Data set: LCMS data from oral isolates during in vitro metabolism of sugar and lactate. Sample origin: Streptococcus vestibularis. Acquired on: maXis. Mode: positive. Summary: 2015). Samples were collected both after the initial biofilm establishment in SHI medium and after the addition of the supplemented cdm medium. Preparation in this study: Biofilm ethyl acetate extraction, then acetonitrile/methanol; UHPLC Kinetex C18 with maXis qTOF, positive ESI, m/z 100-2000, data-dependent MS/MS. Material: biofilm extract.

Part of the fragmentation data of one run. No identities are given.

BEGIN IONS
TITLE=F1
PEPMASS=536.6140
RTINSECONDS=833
158.960 145
264.269 423
265.965 139
454.961 139
490.506 149
491.088 133
492.553 137
520.508 526
533.420 233
536.610 999
END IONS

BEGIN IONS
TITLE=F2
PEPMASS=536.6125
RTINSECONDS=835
231.202 166
239.235 166
256.909 169
264.269 194
270.314 248
340.179 164
507.556 164
520.511 335
534.377 194
536.609 999
END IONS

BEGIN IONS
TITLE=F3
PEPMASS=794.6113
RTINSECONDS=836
135.005 168
136.114 453
155.107 155
210.187 155
217.110 168
251.123 155
362.125 155
526.877 171
792.667 171
794.611 999
END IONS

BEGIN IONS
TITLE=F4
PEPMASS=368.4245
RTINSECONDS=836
111.117 67
153.125 71
212.197 81
243.947 76
282.319 71
285.253 69
349.344 171
366.135 155
366.371 69
368.425 999
END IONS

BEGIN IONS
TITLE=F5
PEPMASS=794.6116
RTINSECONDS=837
129.988 148
216.928 162
217.111 162
248.155 148
253.938 145
393.273 152
542.497 157
545.847 152
792.398 152
794.609 999
END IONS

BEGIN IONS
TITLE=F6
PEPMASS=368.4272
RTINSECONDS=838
134.997 98
135.117 98
219.206 94
252.889 97
282.312 98
298.915 88
299.200 75
366.137 140
366.370 160
368.426 999
END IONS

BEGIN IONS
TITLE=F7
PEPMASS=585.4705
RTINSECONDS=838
150.128 117
175.145 92
216.923 82
226.952 95
299.166 128
309.326 97
456.928 89
582.860 83
583.486 111
585.468 999
END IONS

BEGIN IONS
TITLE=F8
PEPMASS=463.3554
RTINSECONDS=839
107.970 129
134.999 169
150.128 242
158.965 195
243.940 192
421.352 124
423.307 124
460.338 134
461.337 542
463.353 999
END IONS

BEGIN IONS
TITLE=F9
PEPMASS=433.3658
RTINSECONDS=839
149.023 104
150.126 87
158.964 157
184.888 92
226.951 484
282.945 89
354.972 100
430.359 94
431.280 105
433.362 999
END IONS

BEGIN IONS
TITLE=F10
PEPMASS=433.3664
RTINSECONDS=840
150.131 92
151.142 115
226.948 438
228.965 72
275.175 80
295.118 90
312.291 72
374.344 77
430.263 74
433.365 999
END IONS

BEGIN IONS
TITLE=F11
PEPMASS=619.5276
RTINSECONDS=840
135.004 406
354.951 390
396.908 401
540.014 687
541.006 448
617.445 395
617.489 448
617.513 385
617.521 583
619.523 999
END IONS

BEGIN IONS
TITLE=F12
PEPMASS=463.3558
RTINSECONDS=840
97.103 227
129.994 208
158.960 316
200.953 224
211.085 205
240.907 236
394.200 199
460.333 218
461.335 447
463.349 999
END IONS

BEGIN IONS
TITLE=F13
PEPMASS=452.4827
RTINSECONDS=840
197.977 84
201.210 68
228.243 160
242.283 58
314.998 58
413.266 90
413.411 67
450.359 65
450.734 62
452.482 999
END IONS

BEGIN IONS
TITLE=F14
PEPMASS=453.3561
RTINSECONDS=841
200.204 92
216.916 123
221.963 77
228.227 159
229.236 85
257.270 88
298.312 83
405.354 85
449.931 86
453.356 999
END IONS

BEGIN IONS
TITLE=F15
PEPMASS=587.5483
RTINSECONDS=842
135.001 107
150.125 196
270.121 113
272.248 106
301.145 115
333.197 102
518.980 106
585.471 255
585.613 176
587.542 999
END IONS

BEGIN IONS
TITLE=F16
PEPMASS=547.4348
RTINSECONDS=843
107.966 202
134.999 205
150.123 277
210.186 296
298.348 798
508.542 665
544.497 227
545.201 214
545.356 211
547.429 999
END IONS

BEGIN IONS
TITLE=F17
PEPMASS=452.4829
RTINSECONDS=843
152.107 93
228.232 180
229.239 153
247.015 112
312.323 91
383.319 89
435.406 91
449.357 91
450.375 87
452.483 999
END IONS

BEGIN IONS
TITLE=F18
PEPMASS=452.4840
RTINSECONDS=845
109.031 163
150.136 122
200.218 117
214.248 160
226.948 125
229.239 144
256.258 125
313.333 120
450.361 266
452.477 999
END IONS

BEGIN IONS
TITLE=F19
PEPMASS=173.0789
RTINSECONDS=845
135.105 130
158.093 53
159.088 175
160.098 55
171.097 57
173.078 999
END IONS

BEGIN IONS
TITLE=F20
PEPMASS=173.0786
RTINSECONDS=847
135.104 64
145.070 65
145.087 41
148.109 64
157.086 64
158.093 67
160.100 114
173.078 999
END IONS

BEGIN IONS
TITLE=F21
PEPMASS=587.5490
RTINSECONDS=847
150.125 63
156.982 47
282.282 66
299.166 45
305.134 48
319.226 48
585.397 48
585.461 63
585.556 49
587.548 999
END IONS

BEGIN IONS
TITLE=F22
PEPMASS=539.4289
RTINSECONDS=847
265.960 231
270.979 181
336.926 243
536.461 176
536.612 619
537.392 500
537.438 233
537.471 354
537.619 999
539.427 909
END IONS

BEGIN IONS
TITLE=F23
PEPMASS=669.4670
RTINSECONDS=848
173.100 174
200.951 143
264.275 150
270.978 215
311.294 242
529.924 145
611.511 147
622.029 215
667.935 229
669.464 999
END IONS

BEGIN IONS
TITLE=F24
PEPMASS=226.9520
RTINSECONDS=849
100.111 618
128.061 777
158.965 999
167.178 697
170.086 824
171.081 713
183.091 809
186.997 650
197.107 967
212.139 650
END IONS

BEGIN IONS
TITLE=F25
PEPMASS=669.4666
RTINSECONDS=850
150.125 169
226.950 199
252.272 235
311.293 263
511.376 268
628.976 202
647.747 194
666.593 181
667.466 261
669.465 999
END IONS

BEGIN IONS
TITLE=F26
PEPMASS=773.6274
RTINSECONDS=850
136.111 252
150.128 374
165.149 193
226.952 268
467.372 233
490.373 207
566.889 230
771.530 233
771.600 228
773.627 999
END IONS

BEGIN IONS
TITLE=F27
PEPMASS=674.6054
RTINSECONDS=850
133.105 192
200.954 573
226.950 180
310.910 192
503.510 189
511.368 277
629.471 192
671.425 198
671.496 399
674.602 999
END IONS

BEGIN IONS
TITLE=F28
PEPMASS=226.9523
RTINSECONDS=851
97.064 563
153.140 746
158.966 999
161.015 620
181.151 345
184.207 609
211.122 448
212.124 551
213.105 609
225.138 769
END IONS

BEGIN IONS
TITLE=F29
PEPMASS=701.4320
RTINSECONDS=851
135.003 74
150.127 114
158.964 171
226.954 146
362.927 96
430.916 139
566.891 118
631.428 84
634.468 69
701.429 999
END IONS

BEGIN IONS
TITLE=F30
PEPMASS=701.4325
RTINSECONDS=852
134.999 67
430.909 101
533.939 77
616.821 80
634.502 108
641.591 68
669.456 142
697.670 72
699.664 79
701.425 999
END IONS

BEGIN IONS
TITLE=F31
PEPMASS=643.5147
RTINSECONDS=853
136.113 521
214.967 199
244.976 197
359.221 940
361.229 210
573.470 229
599.480 255
641.409 271
641.515 468
643.512 999
END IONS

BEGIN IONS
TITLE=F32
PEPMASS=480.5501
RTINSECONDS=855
205.065 96
216.925 98
228.285 101
256.312 96
276.947 85
281.293 78
365.282 110
382.424 108
421.234 126
480.550 999
END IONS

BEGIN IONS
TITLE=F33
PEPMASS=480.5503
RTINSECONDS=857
217.098 83
242.291 104
243.946 80
254.299 92
256.303 77
284.295 85
412.845 89
449.286 82
478.511 96
480.552 999
END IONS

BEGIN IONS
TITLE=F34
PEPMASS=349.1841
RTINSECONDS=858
119.085 132
150.126 118
164.144 111
186.067 75
226.964 93
239.113 55
347.123 87
347.163 113
347.331 97
349.182 999
END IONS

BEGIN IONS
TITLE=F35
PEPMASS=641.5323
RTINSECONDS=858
150.128 384
283.258 279
301.132 136
325.182 156
329.206 144
357.200 199
599.471 165
639.415 144
639.474 146
641.532 999
END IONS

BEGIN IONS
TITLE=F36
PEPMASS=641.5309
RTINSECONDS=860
150.127 371
255.239 293
301.114 180
357.204 191
359.216 240
597.468 258
600.482 189
624.449 180
639.506 180
641.530 999
END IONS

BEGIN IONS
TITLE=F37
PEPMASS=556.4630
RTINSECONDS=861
118.850 113
150.126 117
250.890 113
286.946 125
508.554 125
516.508 244
524.331 150
553.445 164
553.641 147
556.460 999
END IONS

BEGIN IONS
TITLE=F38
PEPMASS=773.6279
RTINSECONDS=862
150.127 371
195.098 275
226.946 174
489.352 225
517.384 190
518.386 139
620.536 145
634.884 130
771.603 185
773.623 999
END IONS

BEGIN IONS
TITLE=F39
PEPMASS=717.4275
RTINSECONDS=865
137.095 178
150.123 268
226.953 178
433.291 225
441.218 426
442.215 230
447.915 225
497.276 999
498.277 213
717.424 766
END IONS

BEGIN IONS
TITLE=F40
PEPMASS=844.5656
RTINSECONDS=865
135.104 104
150.127 999
173.081 125
226.949 239
401.940 94
776.552 105
779.573 157
780.554 214
821.050 97
840.882 105
END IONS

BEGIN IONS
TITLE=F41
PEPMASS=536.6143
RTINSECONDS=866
136.002 110
141.170 113
150.131 265
264.272 111
265.959 148
271.323 119
277.803 113
284.337 172
494.561 115
536.613 999
END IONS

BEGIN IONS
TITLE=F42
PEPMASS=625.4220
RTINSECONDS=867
158.965 340
226.952 233
325.177 205
340.203 304
341.196 231
352.896 243
488.861 294
622.030 999
623.034 634
625.423 302
END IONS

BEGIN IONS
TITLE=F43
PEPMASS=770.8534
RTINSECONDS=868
195.103 268
197.983 165
226.948 999
294.929 171
362.934 214
430.917 196
489.353 183
498.897 232
566.887 178
634.870 205
END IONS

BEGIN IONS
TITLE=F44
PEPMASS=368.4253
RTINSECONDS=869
200.948 86
216.916 90
301.225 124
313.266 131
324.901 70
327.234 120
328.228 108
339.046 81
366.142 239
368.425 999
END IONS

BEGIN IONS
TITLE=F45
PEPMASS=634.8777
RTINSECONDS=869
158.964 384
226.951 999
284.262 142
345.201 108
362.929 331
430.910 369
431.923 259
448.300 134
498.902 382
566.879 225
END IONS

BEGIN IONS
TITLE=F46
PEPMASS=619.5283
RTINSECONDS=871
226.949 563
264.269 365
413.974 436
472.917 350
540.007 999
558.016 445
616.452 483
616.506 525
617.428 421
619.524 748
END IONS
